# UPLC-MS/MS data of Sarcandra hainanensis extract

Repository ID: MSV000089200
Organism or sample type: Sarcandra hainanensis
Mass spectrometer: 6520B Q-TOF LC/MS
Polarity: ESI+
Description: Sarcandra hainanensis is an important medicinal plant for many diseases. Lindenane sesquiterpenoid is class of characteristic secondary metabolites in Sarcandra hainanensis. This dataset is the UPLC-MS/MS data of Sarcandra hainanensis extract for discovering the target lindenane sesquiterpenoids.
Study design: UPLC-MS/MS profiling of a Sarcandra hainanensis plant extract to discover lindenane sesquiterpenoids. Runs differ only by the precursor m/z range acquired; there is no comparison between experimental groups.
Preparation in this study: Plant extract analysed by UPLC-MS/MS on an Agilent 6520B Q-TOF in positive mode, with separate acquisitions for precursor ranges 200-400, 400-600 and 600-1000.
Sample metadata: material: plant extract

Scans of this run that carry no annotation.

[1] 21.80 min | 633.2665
55.055 | 76; 105.069 | 75; 111.092 | 79; 333.154 | 87; 347.163 | 81; 349.168 | 90; 365.179 | 68; 367.173 | 83; 375.169 | 69; 393.181 | 100

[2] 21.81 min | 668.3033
223.074 | 33; 241.085 | 50; 391.168 | 67; 409.177 | 42; 419.163 | 36; 437.172 | 100; 455.181 | 47; 483.179 | 35; 501.187 | 36; 532.201 | 66

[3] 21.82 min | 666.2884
241.084 | 17; 391.167 | 27; 409.179 | 21; 437.172 | 36; 453.167 | 27; 455.181 | 19; 501.186 | 14; 513.187 | 46; 531.199 | 100; 532.200 | 35

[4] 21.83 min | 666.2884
223.075 | 33; 241.084 | 35; 391.166 | 47; 409.175 | 41; 437.172 | 35; 453.167 | 100; 454.171 | 31; 471.177 | 32; 513.189 | 52; 531.199 | 61

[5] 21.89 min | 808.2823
499.207 | 5; 513.222 | 25; 514.231 | 8; 517.220 | 11; 531.235 | 43; 532.237 | 11; 549.246 | 100; 550.249 | 31; 551.255 | 5; 773.246 | 6

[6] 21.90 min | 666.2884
391.165 | 23; 409.176 | 26; 427.185 | 21; 437.171 | 72; 453.168 | 31; 455.184 | 42; 513.189 | 48; 515.203 | 43; 531.198 | 100; 532.202 | 35

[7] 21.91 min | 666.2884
391.165 | 48; 409.177 | 73; 419.161 | 45; 427.189 | 33; 437.171 | 100; 453.166 | 92; 455.181 | 68; 471.176 | 34; 513.181 | 38; 531.195 | 50

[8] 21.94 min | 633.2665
83.048 | 62; 111.090 | 64; 391.160 | 34; 409.170 | 34; 419.160 | 63; 421.179 | 32; 437.171 | 100; 439.186 | 76; 465.161 | 45; 633.261 | 54

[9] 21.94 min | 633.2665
59.063 | 74; 83.049 | 75; 97.074 | 72; 111.090 | 93; 125.105 | 61; 241.082 | 71; 391.165 | 80; 393.165 | 61; 437.176 | 100; 439.188 | 64

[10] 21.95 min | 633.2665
55.055 | 100; 83.048 | 87; 107.079 | 47; 111.092 | 96; 320.147 | 46; 331.130 | 43; 333.144 | 52; 349.154 | 54; 391.161 | 52; 393.182 | 45

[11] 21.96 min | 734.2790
111.089 | 63; 391.165 | 53; 419.161 | 90; 420.166 | 49; 421.175 | 40; 437.168 | 83; 447.154 | 66; 465.166 | 100; 466.171 | 46; 483.173 | 54

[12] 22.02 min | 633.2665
83.048 | 76; 105.069 | 56; 119.085 | 62; 347.178 | 59; 363.168 | 56; 373.146 | 50; 376.150 | 58; 391.160 | 75; 419.159 | 68; 437.165 | 100

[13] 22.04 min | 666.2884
119.082 | 19; 183.080 | 37; 215.107 | 12; 225.090 | 100; 243.100 | 45; 391.165 | 14; 409.178 | 20; 419.162 | 12; 437.173 | 43; 455.181 | 30

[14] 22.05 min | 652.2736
111.089 | 30; 225.086 | 56; 381.179 | 51; 407.161 | 32; 425.169 | 42; 427.188 | 100; 453.166 | 65; 471.180 | 45; 499.173 | 44; 617.231 | 47

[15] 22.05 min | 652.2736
83.048 | 35; 111.089 | 80; 119.084 | 43; 197.091 | 39; 225.090 | 100; 381.179 | 57; 407.166 | 37; 425.174 | 54; 427.187 | 86; 453.171 | 50

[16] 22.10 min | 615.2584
83.048 | 100; 111.090 | 69; 119.086 | 53; 225.091 | 36; 323.180 | 41; 347.117 | 34; 363.174 | 38; 365.148 | 40; 391.160 | 47; 437.167 | 50

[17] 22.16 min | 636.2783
83.049 | 67; 225.089 | 31; 381.180 | 26; 409.176 | 50; 427.188 | 42; 437.170 | 71; 455.183 | 65; 465.167 | 33; 483.176 | 71; 501.187 | 100

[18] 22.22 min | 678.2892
55.056 | 15; 59.059 | 19; 83.050 | 100; 97.075 | 37; 111.089 | 48; 157.097 | 18; 171.080 | 17; 181.105 | 16; 225.089 | 17; 407.153 | 16

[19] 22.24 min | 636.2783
83.050 | 48; 225.090 | 24; 409.176 | 53; 410.183 | 23; 427.187 | 41; 437.171 | 80; 455.184 | 69; 465.168 | 32; 483.176 | 61; 501.188 | 100

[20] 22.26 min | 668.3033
111.089 | 9; 183.078 | 43; 197.095 | 16; 201.088 | 11; 215.103 | 13; 225.090 | 100; 226.095 | 14; 243.101 | 40; 275.126 | 9; 467.182 | 12

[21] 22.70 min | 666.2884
407.161 | 50; 425.172 | 28; 435.158 | 21; 439.190 | 100; 440.193 | 35; 453.163 | 25; 467.184 | 25; 485.192 | 73; 486.197 | 27; 585.246 | 32

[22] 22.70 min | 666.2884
225.092 | 29; 363.169 | 18; 379.168 | 28; 381.187 | 19; 407.160 | 100; 408.167 | 31; 425.175 | 42; 435.156 | 26; 439.187 | 67; 485.194 | 27

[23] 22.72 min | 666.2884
381.182 | 16; 407.162 | 43; 425.172 | 31; 439.188 | 100; 440.193 | 27; 441.200 | 21; 453.166 | 22; 485.192 | 74; 486.193 | 26; 585.243 | 33

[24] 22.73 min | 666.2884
225.090 | 14; 379.166 | 24; 381.180 | 15; 407.160 | 100; 408.164 | 27; 425.172 | 36; 435.157 | 18; 439.186 | 61; 440.192 | 20; 485.192 | 21

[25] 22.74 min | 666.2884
333.159 | 13; 335.173 | 21; 363.170 | 18; 379.167 | 40; 380.171 | 15; 381.184 | 16; 407.162 | 100; 408.165 | 33; 425.173 | 25; 439.186 | 26

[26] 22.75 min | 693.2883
55.054 | 56; 83.049 | 100; 97.076 | 56; 111.088 | 60; 131.083 | 55; 213.087 | 65; 223.071 | 53; 225.089 | 73; 241.077 | 65; 391.167 | 75

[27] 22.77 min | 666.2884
407.162 | 46; 425.173 | 29; 439.187 | 100; 440.194 | 35; 453.166 | 21; 467.182 | 17; 485.192 | 72; 486.194 | 27; 513.186 | 18; 585.246 | 32

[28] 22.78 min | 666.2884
225.090 | 19; 379.167 | 31; 381.181 | 17; 407.162 | 100; 408.164 | 31; 425.171 | 41; 435.153 | 20; 439.187 | 65; 440.191 | 24; 485.191 | 30

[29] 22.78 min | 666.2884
119.084 | 16; 225.090 | 20; 335.175 | 22; 363.171 | 16; 379.168 | 40; 381.179 | 14; 407.162 | 100; 408.166 | 32; 425.171 | 22; 439.187 | 22

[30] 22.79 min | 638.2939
83.050 | 47; 97.075 | 22; 111.093 | 44; 369.181 | 24; 379.162 | 24; 397.178 | 88; 398.180 | 29; 425.173 | 100; 426.181 | 32; 485.192 | 25

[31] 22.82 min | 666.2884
225.090 | 17; 407.161 | 41; 425.172 | 33; 439.188 | 100; 440.192 | 29; 441.201 | 19; 467.181 | 18; 485.192 | 67; 486.195 | 23; 585.244 | 33

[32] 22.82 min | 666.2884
225.088 | 30; 379.167 | 34; 407.162 | 100; 408.166 | 31; 409.179 | 20; 425.172 | 44; 435.158 | 17; 439.188 | 72; 440.194 | 21; 485.195 | 24

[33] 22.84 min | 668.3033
225.091 | 100; 243.098 | 59; 275.127 | 43; 408.164 | 52; 440.193 | 97; 467.184 | 47; 485.193 | 60; 486.192 | 70; 487.206 | 46; 586.247 | 40

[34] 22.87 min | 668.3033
225.090 | 100; 243.100 | 68; 275.127 | 35; 381.181 | 33; 408.168 | 29; 439.191 | 43; 440.189 | 62; 467.184 | 39; 485.198 | 41; 486.193 | 56

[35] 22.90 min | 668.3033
183.077 | 32; 225.091 | 100; 243.102 | 76; 275.123 | 40; 439.190 | 41; 440.186 | 49; 467.181 | 55; 485.192 | 44; 486.193 | 49; 487.208 | 36

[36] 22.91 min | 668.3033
111.091 | 14; 183.080 | 31; 197.097 | 15; 225.089 | 100; 226.089 | 19; 243.101 | 38; 407.165 | 24; 408.161 | 21; 426.178 | 13; 440.188 | 20

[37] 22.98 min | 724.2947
83.048 | 23; 333.162 | 22; 361.154 | 21; 365.226 | 24; 377.155 | 30; 379.155 | 28; 405.144 | 67; 433.140 | 100; 451.148 | 38; 479.142 | 25

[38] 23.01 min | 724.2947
83.050 | 32; 361.154 | 28; 377.150 | 43; 389.151 | 30; 405.144 | 90; 406.145 | 32; 433.142 | 100; 434.146 | 39; 451.149 | 43; 465.167 | 32

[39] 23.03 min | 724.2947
405.145 | 55; 433.142 | 92; 434.145 | 44; 451.154 | 70; 465.168 | 46; 479.146 | 29; 497.156 | 33; 511.173 | 51; 629.234 | 100; 630.239 | 36

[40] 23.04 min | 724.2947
83.048 | 22; 361.153 | 29; 377.153 | 34; 379.157 | 22; 389.146 | 21; 405.145 | 66; 406.144 | 26; 433.140 | 100; 434.143 | 30; 451.153 | 44

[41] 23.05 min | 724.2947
83.049 | 46; 333.157 | 32; 361.155 | 57; 377.149 | 55; 379.154 | 30; 387.132 | 24; 405.141 | 70; 406.145 | 23; 433.139 | 100; 434.148 | 36

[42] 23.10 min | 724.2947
405.145 | 50; 433.141 | 100; 434.143 | 28; 451.152 | 79; 465.166 | 46; 479.144 | 34; 511.172 | 45; 611.219 | 35; 629.234 | 87; 630.238 | 32

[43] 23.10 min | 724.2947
83.049 | 35; 361.158 | 27; 377.148 | 36; 405.144 | 57; 406.150 | 23; 433.141 | 100; 434.146 | 28; 435.152 | 20; 451.150 | 33; 465.168 | 18

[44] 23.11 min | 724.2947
83.050 | 64; 333.161 | 47; 349.154 | 32; 359.140 | 29; 361.158 | 53; 377.148 | 67; 389.148 | 42; 405.143 | 100; 406.145 | 30; 433.143 | 82

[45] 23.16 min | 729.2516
581.245 | 5; 625.233 | 3; 637.187 | 1; 669.228 | 4; 670.232 | 2; 685.256 | 8; 686.265 | 5; 697.219 | 4; 698.221 | 2; 729.247 | 100

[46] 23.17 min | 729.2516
97.078 | 23; 111.090 | 22; 537.254 | 29; 549.214 | 21; 581.248 | 100; 582.248 | 36; 593.205 | 76; 594.224 | 22; 625.241 | 52; 637.207 | 20

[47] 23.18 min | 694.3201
389.158 | 19; 407.162 | 34; 435.154 | 88; 436.160 | 30; 453.165 | 34; 481.195 | 25; 509.191 | 100; 510.201 | 33; 527.201 | 56; 627.253 | 19

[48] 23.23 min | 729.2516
537.259 | 25; 581.249 | 56; 582.250 | 22; 593.210 | 20; 625.237 | 45; 637.199 | 19; 669.218 | 35; 685.256 | 39; 697.225 | 25; 729.249 | 100

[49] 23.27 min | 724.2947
405.143 | 49; 433.138 | 100; 434.143 | 25; 451.150 | 88; 465.167 | 57; 497.157 | 30; 511.176 | 56; 611.229 | 27; 629.234 | 82; 630.241 | 30

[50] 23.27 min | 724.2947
83.049 | 29; 333.152 | 22; 349.149 | 21; 377.147 | 33; 379.157 | 23; 405.147 | 72; 406.149 | 28; 433.141 | 100; 434.145 | 30; 451.152 | 45

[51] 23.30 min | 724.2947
405.146 | 59; 433.142 | 100; 451.154 | 61; 465.165 | 33; 479.149 | 45; 497.166 | 36; 501.190 | 33; 511.174 | 41; 611.230 | 27; 629.233 | 90

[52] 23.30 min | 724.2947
83.049 | 43; 333.158 | 25; 361.156 | 31; 377.148 | 40; 389.156 | 25; 405.145 | 83; 406.153 | 24; 433.141 | 100; 434.147 | 45; 451.150 | 51

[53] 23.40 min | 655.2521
97.075 | 2; 111.090 | 6; 112.089 | 1; 125.105 | 1; 151.077 | 1; 227.109 | 1; 355.118 | 1; 421.235 | 1; 457.347 | 1; 655.248 | 100

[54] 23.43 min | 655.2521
59.058 | 1; 97.079 | 2; 111.091 | 5; 125.103 | 1; 163.049 | 1; 249.082 | 1; 458.373 | 1; 475.368 | 1; 565.236 | 1; 655.248 | 100

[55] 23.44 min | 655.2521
97.078 | 2; 111.091 | 11; 125.099 | 2; 565.249 | 4; 593.254 | 4; 611.250 | 2; 612.276 | 2; 627.253 | 4; 637.246 | 2; 655.248 | 100

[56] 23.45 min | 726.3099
83.053 | 74; 97.074 | 94; 111.092 | 45; 223.071 | 54; 225.089 | 61; 237.092 | 48; 393.148 | 49; 408.165 | 59; 452.160 | 100; 453.161 | 56

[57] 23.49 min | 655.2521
59.059 | 15; 83.048 | 21; 93.072 | 16; 97.076 | 14; 111.090 | 57; 125.104 | 27; 519.204 | 15; 627.243 | 20; 637.213 | 15; 655.249 | 100

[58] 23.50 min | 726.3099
83.050 | 100; 105.071 | 37; 155.080 | 37; 223.077 | 58; 225.090 | 53; 237.094 | 39; 379.163 | 36; 409.173 | 41; 452.160 | 48; 453.161 | 41

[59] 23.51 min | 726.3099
83.050 | 53; 97.073 | 50; 105.068 | 48; 187.077 | 51; 211.069 | 66; 223.076 | 100; 225.087 | 76; 253.081 | 45; 391.161 | 47; 437.173 | 59

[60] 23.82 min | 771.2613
297.108 | 2; 497.139 | 100; 497.424 | 2; 497.549 | 1; 497.664 | 1; 497.994 | 1; 498.141 | 26; 498.408 | 1; 499.144 | 4; 771.259 | 52

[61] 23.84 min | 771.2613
297.107 | 2; 497.140 | 100; 497.395 | 3; 497.467 | 2; 497.522 | 1; 497.796 | 1; 498.141 | 22; 498.374 | 1; 499.149 | 3; 771.261 | 44

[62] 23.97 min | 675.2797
83.049 | 81; 97.073 | 44; 111.090 | 100; 155.083 | 42; 223.076 | 75; 365.166 | 43; 391.165 | 49; 409.174 | 62; 419.165 | 40; 437.172 | 44

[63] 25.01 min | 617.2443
83.049 | 26; 343.114 | 100; 344.117 | 14; 391.166 | 22; 419.160 | 31; 437.171 | 22; 447.157 | 30; 465.167 | 38; 483.177 | 15; 617.253 | 15

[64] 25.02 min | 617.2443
55.056 | 14; 83.049 | 36; 93.070 | 16; 105.068 | 12; 343.113 | 100; 344.120 | 19; 345.148 | 12; 373.154 | 12; 391.167 | 17; 419.163 | 19

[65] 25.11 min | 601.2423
83.049 | 3; 297.108 | 100; 297.322 | 2; 298.112 | 14; 299.112 | 3; 327.118 | 54; 328.123 | 9; 437.176 | 2; 455.181 | 2; 601.241 | 9

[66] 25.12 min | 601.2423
55.055 | 2; 83.049 | 5; 111.091 | 2; 297.108 | 100; 297.305 | 2; 298.111 | 17; 299.115 | 2; 327.118 | 43; 328.122 | 6; 329.138 | 2

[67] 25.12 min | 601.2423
55.055 | 7; 83.049 | 7; 97.074 | 3; 111.094 | 4; 297.108 | 100; 298.111 | 14; 299.112 | 4; 327.120 | 38; 328.125 | 6; 335.129 | 3

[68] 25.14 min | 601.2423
83.050 | 3; 111.089 | 2; 297.108 | 100; 297.303 | 2; 298.112 | 16; 299.109 | 2; 327.118 | 58; 328.120 | 9; 455.181 | 3; 601.241 | 11

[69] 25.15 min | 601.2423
83.049 | 3; 97.074 | 2; 111.091 | 2; 297.108 | 100; 297.310 | 2; 298.112 | 16; 327.120 | 46; 327.273 | 2; 328.121 | 7; 329.143 | 2

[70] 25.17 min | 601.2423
83.047 | 4; 111.092 | 3; 297.108 | 100; 297.254 | 3; 298.111 | 14; 327.119 | 55; 328.123 | 8; 329.135 | 2; 455.184 | 2; 601.247 | 10

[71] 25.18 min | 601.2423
83.050 | 3; 97.077 | 3; 111.090 | 4; 297.108 | 100; 297.297 | 3; 298.112 | 14; 299.113 | 4; 327.119 | 44; 327.223 | 4; 328.122 | 7

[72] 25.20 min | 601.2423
97.076 | 4; 111.091 | 4; 225.093 | 2; 297.108 | 100; 297.254 | 4; 298.114 | 15; 327.118 | 58; 328.121 | 12; 329.122 | 2; 601.250 | 11

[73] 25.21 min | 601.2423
55.055 | 8; 83.048 | 13; 97.073 | 8; 111.091 | 16; 125.103 | 11; 290.107 | 7; 297.108 | 100; 298.106 | 24; 327.117 | 38; 328.122 | 9

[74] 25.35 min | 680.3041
345.163 | 64; 389.153 | 96; 391.169 | 46; 407.164 | 41; 417.144 | 42; 435.158 | 100; 436.160 | 33; 509.195 | 84; 510.205 | 33; 527.203 | 63

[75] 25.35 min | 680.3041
83.048 | 36; 345.163 | 100; 347.175 | 32; 363.174 | 35; 389.152 | 63; 390.152 | 29; 391.167 | 40; 407.163 | 75; 417.145 | 58; 435.159 | 62

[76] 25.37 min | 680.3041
345.163 | 41; 389.150 | 67; 391.166 | 33; 407.161 | 38; 417.148 | 30; 435.156 | 100; 453.167 | 37; 509.190 | 60; 510.198 | 26; 527.202 | 59

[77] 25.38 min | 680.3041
345.164 | 100; 361.155 | 41; 379.165 | 44; 389.151 | 82; 390.158 | 55; 391.167 | 47; 407.162 | 97; 417.147 | 66; 435.157 | 73; 509.188 | 42

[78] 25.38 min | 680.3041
83.050 | 63; 333.156 | 48; 345.162 | 99; 346.161 | 37; 361.153 | 57; 363.164 | 39; 389.156 | 100; 407.160 | 48; 417.154 | 41; 435.161 | 38

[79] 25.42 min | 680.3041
345.158 | 39; 389.151 | 62; 390.156 | 37; 391.166 | 44; 407.162 | 52; 435.156 | 100; 436.153 | 50; 509.192 | 65; 510.189 | 41; 527.202 | 77

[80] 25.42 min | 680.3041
83.048 | 63; 345.156 | 100; 363.171 | 42; 389.152 | 93; 390.153 | 61; 391.161 | 65; 407.169 | 72; 408.173 | 39; 417.148 | 61; 435.163 | 70

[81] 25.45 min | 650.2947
111.093 | 42; 225.091 | 49; 409.183 | 52; 437.176 | 89; 438.171 | 35; 455.182 | 100; 469.184 | 34; 497.199 | 65; 515.203 | 65; 633.259 | 37

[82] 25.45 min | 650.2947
59.063 | 46; 83.050 | 43; 111.088 | 57; 225.090 | 49; 395.153 | 33; 437.168 | 100; 438.180 | 38; 455.196 | 69; 456.182 | 53; 497.194 | 47

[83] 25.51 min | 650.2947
111.089 | 32; 225.088 | 48; 437.174 | 87; 455.181 | 100; 456.182 | 26; 483.174 | 35; 497.189 | 88; 498.197 | 27; 515.202 | 86; 516.204 | 33

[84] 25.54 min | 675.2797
83.051 | 40; 111.089 | 22; 391.169 | 32; 419.160 | 37; 437.168 | 63; 438.176 | 23; 447.161 | 49; 465.166 | 100; 497.187 | 48; 675.289 | 35

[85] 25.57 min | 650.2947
83.050 | 30; 225.091 | 53; 437.171 | 91; 455.179 | 100; 456.187 | 37; 483.183 | 40; 497.193 | 83; 498.202 | 41; 515.201 | 88; 516.203 | 32

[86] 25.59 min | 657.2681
83.049 | 6; 111.090 | 8; 225.090 | 8; 297.105 | 6; 385.124 | 100; 391.161 | 10; 419.160 | 12; 437.172 | 9; 465.163 | 15; 497.195 | 6

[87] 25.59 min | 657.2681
83.049 | 11; 111.090 | 11; 225.090 | 12; 226.095 | 9; 297.111 | 9; 385.122 | 100; 386.130 | 6; 419.158 | 7; 437.174 | 7; 447.156 | 5

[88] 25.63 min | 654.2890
183.079 | 15; 197.091 | 9; 225.089 | 100; 226.094 | 17; 243.101 | 27; 244.103 | 6; 275.126 | 18; 303.123 | 9; 363.142 | 17; 467.181 | 17

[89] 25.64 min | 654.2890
155.083 | 4; 163.034 | 5; 169.099 | 4; 183.079 | 22; 197.095 | 21; 198.096 | 4; 201.090 | 6; 225.089 | 100; 226.092 | 16; 243.098 | 13

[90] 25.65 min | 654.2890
111.088 | 6; 155.082 | 11; 169.099 | 11; 183.080 | 33; 197.095 | 59; 198.099 | 7; 201.088 | 10; 225.089 | 100; 226.094 | 21; 243.097 | 12

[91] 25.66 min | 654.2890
183.078 | 15; 197.097 | 7; 225.090 | 100; 226.092 | 19; 243.100 | 25; 275.125 | 19; 285.111 | 9; 303.125 | 8; 363.141 | 13; 467.181 | 13

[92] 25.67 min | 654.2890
183.079 | 24; 184.084 | 4; 197.095 | 21; 198.098 | 5; 201.091 | 6; 223.071 | 5; 225.090 | 100; 226.094 | 19; 243.100 | 18; 467.177 | 3

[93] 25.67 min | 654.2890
155.084 | 7; 169.100 | 15; 183.081 | 33; 197.094 | 62; 198.097 | 7; 201.090 | 11; 223.074 | 6; 225.089 | 100; 226.094 | 13; 243.101 | 6

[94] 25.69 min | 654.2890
183.079 | 16; 197.092 | 8; 225.089 | 100; 226.093 | 14; 243.099 | 36; 275.125 | 18; 285.113 | 8; 303.122 | 8; 363.145 | 19; 467.182 | 14

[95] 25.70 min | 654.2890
169.101 | 5; 183.081 | 26; 184.081 | 6; 197.095 | 25; 198.100 | 5; 201.089 | 6; 225.091 | 100; 226.093 | 18; 241.084 | 4; 243.100 | 17

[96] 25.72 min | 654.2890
183.081 | 18; 197.095 | 7; 225.089 | 100; 226.092 | 14; 243.100 | 37; 275.126 | 22; 285.112 | 9; 303.119 | 12; 363.139 | 20; 467.183 | 17

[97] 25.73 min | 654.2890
111.089 | 6; 183.078 | 25; 184.085 | 5; 197.095 | 23; 201.088 | 9; 215.104 | 5; 223.072 | 5; 225.090 | 100; 226.092 | 21; 243.100 | 16

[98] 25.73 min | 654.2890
111.090 | 17; 155.085 | 14; 169.097 | 16; 183.079 | 49; 197.095 | 80; 198.097 | 14; 201.086 | 10; 225.089 | 100; 226.093 | 22; 243.097 | 10

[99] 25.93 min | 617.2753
83.049 | 18; 213.091 | 19; 215.104 | 16; 225.089 | 100; 226.094 | 19; 243.100 | 17; 449.171 | 36; 467.182 | 68; 468.186 | 21; 567.237 | 15

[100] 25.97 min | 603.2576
83.050 | 12; 155.084 | 9; 169.098 | 14; 197.094 | 44; 213.090 | 16; 223.075 | 19; 225.089 | 100; 226.092 | 24; 241.085 | 20; 243.102 | 23

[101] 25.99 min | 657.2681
297.109 | 94; 297.307 | 2; 298.112 | 14; 299.114 | 2; 383.145 | 100; 383.366 | 2; 383.434 | 1; 384.148 | 20; 385.151 | 2; 657.265 | 20

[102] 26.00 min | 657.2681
297.109 | 100; 297.258 | 4; 297.308 | 2; 297.358 | 2; 298.111 | 17; 299.117 | 1; 383.145 | 76; 383.381 | 2; 384.147 | 16; 385.153 | 2

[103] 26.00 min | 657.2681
297.108 | 100; 297.316 | 2; 298.112 | 15; 299.112 | 2; 383.145 | 55; 383.372 | 1; 383.421 | 1; 384.147 | 11; 385.150 | 1

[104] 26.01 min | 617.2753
83.049 | 22; 213.090 | 18; 215.105 | 17; 223.073 | 18; 225.090 | 100; 226.094 | 17; 243.100 | 19; 449.171 | 42; 467.182 | 70; 468.187 | 24

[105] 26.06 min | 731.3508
70.066 | 2; 97.076 | 100; 98.079 | 5; 111.091 | 2; 125.108 | 1; 225.092 | 1; 228.106 | 1; 459.157 | 21; 459.330 | 1; 460.161 | 2

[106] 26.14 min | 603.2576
97.078 | 23; 111.089 | 33; 145.102 | 16; 197.095 | 39; 213.090 | 19; 223.073 | 23; 225.088 | 100; 226.094 | 30; 241.085 | 19; 243.098 | 27

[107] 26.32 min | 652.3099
83.050 | 13; 155.082 | 16; 183.078 | 74; 184.084 | 13; 197.091 | 61; 201.088 | 16; 223.074 | 17; 225.089 | 100; 226.094 | 16; 243.101 | 16

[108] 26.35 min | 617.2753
55.056 | 56; 83.048 | 100; 97.073 | 60; 105.072 | 56; 111.089 | 95; 119.084 | 84; 157.101 | 53; 349.164 | 49; 360.141 | 53; 393.179 | 59

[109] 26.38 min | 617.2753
55.053 | 90; 59.061 | 77; 83.050 | 100; 97.075 | 86; 105.073 | 66; 111.090 | 91; 323.173 | 52; 362.158 | 51; 365.172 | 54; 393.189 | 58

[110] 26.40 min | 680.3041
83.050 | 17; 407.163 | 40; 435.160 | 19; 439.188 | 100; 440.189 | 32; 453.168 | 15; 467.184 | 32; 499.208 | 41; 500.214 | 18; 599.255 | 23

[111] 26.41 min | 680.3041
83.048 | 18; 333.161 | 18; 363.166 | 15; 379.167 | 45; 380.175 | 16; 381.179 | 14; 407.162 | 100; 408.164 | 26; 435.158 | 20; 439.189 | 26

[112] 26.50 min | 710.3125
97.075 | 10; 225.088 | 100; 226.097 | 14; 243.101 | 24; 275.129 | 13; 359.151 | 12; 467.180 | 31; 468.186 | 13; 565.223 | 14; 625.246 | 13

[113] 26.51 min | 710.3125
81.033 | 5; 183.079 | 14; 197.098 | 9; 223.069 | 6; 225.090 | 100; 226.092 | 12; 243.102 | 14; 439.188 | 5; 449.170 | 5; 467.180 | 7

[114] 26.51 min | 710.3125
155.083 | 5; 183.078 | 19; 197.094 | 34; 198.095 | 7; 201.088 | 5; 213.083 | 6; 225.091 | 100; 226.092 | 14; 227.102 | 5; 243.110 | 7

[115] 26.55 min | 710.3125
111.090 | 10; 183.080 | 11; 183.111 | 6; 197.095 | 10; 225.089 | 100; 226.094 | 13; 243.101 | 16; 441.085 | 8; 449.165 | 7; 467.181 | 8

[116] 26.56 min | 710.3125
97.077 | 7; 169.100 | 9; 183.079 | 18; 197.096 | 32; 201.088 | 8; 215.105 | 13; 225.090 | 100; 226.091 | 16; 243.104 | 12; 441.088 | 7

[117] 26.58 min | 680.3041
381.180 | 28; 407.162 | 48; 439.187 | 100; 440.190 | 42; 453.179 | 41; 467.185 | 35; 499.209 | 88; 500.215 | 32; 599.263 | 26; 645.260 | 30

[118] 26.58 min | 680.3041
83.051 | 35; 97.075 | 25; 379.170 | 56; 381.182 | 78; 407.163 | 100; 408.166 | 35; 425.181 | 29; 435.159 | 38; 439.188 | 90; 453.173 | 40
